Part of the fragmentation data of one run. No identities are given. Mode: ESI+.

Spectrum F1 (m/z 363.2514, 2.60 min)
strong (>30%): 99.0851 247.0312
medium (5-30%): 148.9409 265.1601 318.0191 345.0388
weak (<5%): 305.2253 346.0930

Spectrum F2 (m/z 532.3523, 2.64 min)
strong (>30%): 375.1705 431.2329
medium (5-30%): 487.2952 532.3528
weak (<5%): 319.1080

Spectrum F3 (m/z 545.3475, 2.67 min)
strong (>30%): 482.3345 500.3609 513.2145 527.3574 528.2758
medium (5-30%): 278.9294 283.3377 314.0934 373.3719 378.3639 403.2975 415.2881 420.3831 443.3828 446.1946 464.4147 472.3008 481.4465 487.3223 489.1145 499.4112 501.3166 502.3011 509.3139 510.3860 511.4943 526.3179 534.0655

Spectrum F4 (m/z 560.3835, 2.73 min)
strong (>30%): 487.3290 497.3129 515.4823 542.3142 543.4452
medium (5-30%): 301.1387 351.2865 361.2979 388.2845 390.2230 406.4351 411.2983 431.2135 435.5069 451.3869 461.4056 469.2961 479.3901 500.4261 502.3379 503.1229 504.3912 514.7181 516.4183 524.8494 525.4729 528.3304 530.3685

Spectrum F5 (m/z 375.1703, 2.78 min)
strong (>30%): 263.0454 319.1079 375.1704

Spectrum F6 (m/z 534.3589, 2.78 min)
strong (>30%): 376.1737 377.1769 432.2361 433.2389 489.3010
medium (5-30%): 165.0301 375.1666 488.3011 534.3596
weak (<5%): 214.2309

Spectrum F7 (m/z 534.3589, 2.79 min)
strong (>30%): 488.4049 489.3406
medium (5-30%): 432.3051 433.2839 487.4687 489.9679

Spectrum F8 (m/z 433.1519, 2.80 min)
strong (>30%): 279.0802 321.0189 377.1126
medium (5-30%): 215.1082 223.0241 244.9619 335.1817 376.1998 377.9110

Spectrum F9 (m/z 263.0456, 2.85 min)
strong (>30%): 245.1440
medium (5-30%): 105.0890 109.1384 133.1226 141.0609 147.1713 165.1843 175.1290 177.1548 179.1724 203.1671 205.2178 207.2174 221.2369 227.1730 244.1317 245.9873

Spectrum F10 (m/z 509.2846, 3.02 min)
strong (>30%): 337.2202 491.2662
medium (5-30%): 446.3918 449.2499 450.2570 451.2877 453.2856 464.2932 465.3377 473.3508 492.2889 497.6725
weak (<5%): 383.3883 417.3336 431.2556 435.3396 463.3450 467.3225

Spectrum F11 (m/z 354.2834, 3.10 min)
strong (>30%): 103.0727 175.0777 337.2120
medium (5-30%): 336.3353

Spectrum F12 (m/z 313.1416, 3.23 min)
strong (>30%): 205.0071 281.1057 295.2273
medium (5-30%): 91.0458 129.0721 149.0059 181.1015 183.0468 201.1537 207.1866 213.0532 225.2388 237.2033 239.0724 253.0687 267.1938 268.0888 269.0638 271.1844 277.2094 296.2717
weak (<5%): 171.1847

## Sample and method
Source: Mus musculus
Instrument: LTQ Orbitrap Velos Pro
Sample: material: lung; time: 4 days; method: lipidomics LC-MS/MS positive mode, LTQ Orbitrap Velos Pro
Project: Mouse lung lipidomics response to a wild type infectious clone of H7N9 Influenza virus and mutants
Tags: omics, lipidomics, H7N9
